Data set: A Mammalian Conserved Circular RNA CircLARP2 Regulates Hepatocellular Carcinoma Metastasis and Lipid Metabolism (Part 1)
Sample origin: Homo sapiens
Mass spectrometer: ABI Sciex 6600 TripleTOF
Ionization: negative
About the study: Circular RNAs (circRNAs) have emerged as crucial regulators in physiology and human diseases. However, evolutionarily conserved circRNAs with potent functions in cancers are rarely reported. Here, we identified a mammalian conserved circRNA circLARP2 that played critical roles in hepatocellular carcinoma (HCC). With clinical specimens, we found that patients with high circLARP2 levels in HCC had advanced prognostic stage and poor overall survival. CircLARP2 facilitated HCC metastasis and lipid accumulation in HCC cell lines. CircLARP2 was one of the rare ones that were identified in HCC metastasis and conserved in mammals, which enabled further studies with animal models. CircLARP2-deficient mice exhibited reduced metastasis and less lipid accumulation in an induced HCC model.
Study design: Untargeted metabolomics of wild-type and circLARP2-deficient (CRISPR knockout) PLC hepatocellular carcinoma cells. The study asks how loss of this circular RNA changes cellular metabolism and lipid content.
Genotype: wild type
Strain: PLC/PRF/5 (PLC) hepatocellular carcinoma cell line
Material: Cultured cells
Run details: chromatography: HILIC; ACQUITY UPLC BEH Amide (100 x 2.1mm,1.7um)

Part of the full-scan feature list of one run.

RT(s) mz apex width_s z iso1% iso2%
524 368.056 3.4e3 3 - - -
524 372.968 2.2e3 8 - - -
526 174.946 2.9e3 29 - - -
526 515.293 1.9e3 22 1 26 -
526 323.027 1.3e3 12 - - -
526 385.005 1.2e3 9 1 29 -
528 239.016 3.6e3 47 - - -
528 293.996 2.9e3 34 - - -
528 483.106 1.1e3 20 - - -
528 131.082 1.0e3 26 - - -
528 402.007 8.6e2 4 - - -
528 112.012 9.3e2 13 - - -
528 611.144 2.6e3 13 - - -
528 306.077 8.6e2 22 - - -
528 183.041 9.1e2 4 - - -
528 540.054 9.0e2 9 - - -
529 234.914 2.7e3 30 - - -
530 427.077 2.6e3 19 - - -
530 372.970 2.1e3 8 1 29 19
530 243.024 9.5e2 2 - - -
530 201.027 9.6e2 15 - - -
531 295.998 1.2e3 8 - - -
531 193.027 1.8e3 2 - - -
532 217.007 1.7e3 2 - - -
532 243.028 8.6e2 6 - - -
533 300.048 1.9e3 10 - - -
533 236.902 1.9e3 6 - - -
533 112.038 1.6e3 6 1 9 -
533 204.031 1.6e3 2 - - -
534 385.004 1.3e3 3 - - -
534 171.139 1.2e3 61 - - -
534 248.023 1.4e3 19 - - -
534 254.914 8.9e2 3 - - -
534 483.103 9.9e2 8 - - -
534 404.000 9.0e2 2 - - -
535 194.905 8.6e2 7 - - -
535 193.024 2.2e3 4 - - -
535 157.123 1.6e3 8 - - -
535 385.012 1.1e3 2 - - -
535 252.924 8.5e2 13 - - -
